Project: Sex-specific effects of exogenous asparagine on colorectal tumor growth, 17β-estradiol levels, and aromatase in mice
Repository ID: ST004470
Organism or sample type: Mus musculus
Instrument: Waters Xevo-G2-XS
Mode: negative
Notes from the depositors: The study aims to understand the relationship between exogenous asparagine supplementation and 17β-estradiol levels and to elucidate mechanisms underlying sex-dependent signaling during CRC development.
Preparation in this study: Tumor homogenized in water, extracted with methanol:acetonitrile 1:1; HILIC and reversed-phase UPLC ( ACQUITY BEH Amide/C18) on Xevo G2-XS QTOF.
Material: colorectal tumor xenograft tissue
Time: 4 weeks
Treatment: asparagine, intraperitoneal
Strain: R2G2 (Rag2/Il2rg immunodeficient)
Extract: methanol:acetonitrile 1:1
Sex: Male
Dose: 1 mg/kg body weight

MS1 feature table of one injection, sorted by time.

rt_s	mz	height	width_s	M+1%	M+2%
129	793.545	8.5e3	12	-	-
132	847.585	7.8e3	23	-	-
136	772.528	7.2e4	5	43	-
136	774.539	7.6e4	6	37	-
136	848.585	7.3e3	23	55	-
136	836.578	1.5e4	6	-	-
136	834.564	1.1e4	4	49	-
137	810.563	2.9e4	4	47	-
137	876.573	1.7e4	5	46	-
137	838.591	1.5e4	6	44	-
137	874.560	1.2e4	5	50	-
137	748.526	1.9e5	6	34	-
137	878.592	1.6e4	6	56	-
137	880.603	9.5e3	6	43	-
137	746.511	2.2e5	5	39	-
137	878.586	1.9e4	6	48	-
137	391.284	1.5e4	8	-	-
137	824.575	1.2e4	4	52	-
138	750.541	1.5e5	7	35	-
138	892.599	8.2e3	5	53	70
138	722.511	3.2e5	5	37	-
138	868.601	3.6e4	4	43	33
138	866.589	3.4e4	3	39	-
138	864.575	3.1e4	3	48	-
138	793.556	1.2e4	8	-	-
138	852.575	6.5e4	5	37	-
138	790.546	6.4e4	6	-	-
139	854.591	6.5e4	5	42	-
139	850.562	6.4e4	4	43	-
139	752.553	2.9e4	8	35	-
139	812.576	1.6e4	5	43	-
139	724.525	5.9e4	7	33	-
139	788.528	2.7e4	5	47	-
139	794.563	1.9e4	14	44	-
139	754.570	8.3e3	8	-	-
139	780.579	7.7e3	12	37	-
139	826.561	1.9e5	5	39	-
139	824.545	1.0e4	4	49	-
140	764.524	4.9e4	5	40	-
140	858.616	9.4e3	7	42	25
140	766.537	1.5e5	5	38	-
140	726.541	4.3e4	6	39	-
140	786.563	9.4e3	5	46	-
140	840.577	7.2e4	5	43	-
140	762.509	2.5e4	4	47	-
140	847.603	8.6e3	7	-	-
141	828.576	2.5e5	4	37	-
141	830.591	2.4e5	5	37	-
141	728.554	1.8e4	12	36	-
141	768.550	5.7e4	5	34	-
141	770.567	3.8e4	6	41	24
141	816.574	2.6e5	6	39	-
141	818.586	2.4e5	6	34	-
141	844.602	1.4e5	3	40	27
141	842.588	1.4e5	3	37	-
141	700.527	7.8e4	8	34	-
141	698.511	6.0e4	5	39	-
141	738.505	3.0e4	8	41	-
141	814.560	2.3e4	6	43	-
142	832.603	5.4e4	6	31	8
142	802.560	7.2e5	4	41	-
143	804.576	6.6e5	4	30	7
143	800.544	5.8e4	3	39	-
143	802.846	1.7e4	2	-	-
143	804.866	8.1e3	2	-	-
143	742.538	3.6e5	7	36	-
143	740.521	1.5e5	6	37	-
143	744.552	1.3e5	8	31	-
143	672.494	1.9e4	7	39	-
144	776.546	3.0e5	4	34	-
144	778.558	1.2e5	6	-	-
145	714.509	1.4e5	5	35	-
145	790.559	1.3e5	4	35	-
145	792.569	7.1e4	5	33	-
145	820.581	2.8e4	8	-	-
145	788.547	2.2e4	5	43	-
145	712.490	1.9e4	5	41	-
145	762.528	1.6e4	3	-	-
145	716.523	1.6e5	6	33	17
145	779.562	3.8e4	6	26	-
145	702.538	1.3e4	10	36	-
146	821.570	1.1e4	11	51	-
146	686.473	8.0e3	4	40	-
146	764.542	3.0e4	3	-	-
146	688.490	2.7e4	5	37	-
146	300.038	1.1e4	17	-	-
146	690.506	1.2e4	5	36	9
147	723.497	1.0e4	6	-	-
147	557.285	9.3e3	3	26	-
147	795.554	7.3e3	7	-	-
148	724.490	8.1e3	5	59	-
148	555.272	5.4e4	2	24	-
149	531.272	2.0e4	2	26	-
149	170.080	7.5e3	4	-	-
150	511.302	2.8e4	3	22	5
150	117.054	9.4e3	9	6	-
150	124.990	1.6e4	11	-	-
150	960.585	9.6e3	4	58	-
150	509.287	1.4e5	2	20	-
150	306.055	2.6e4	3	11	3
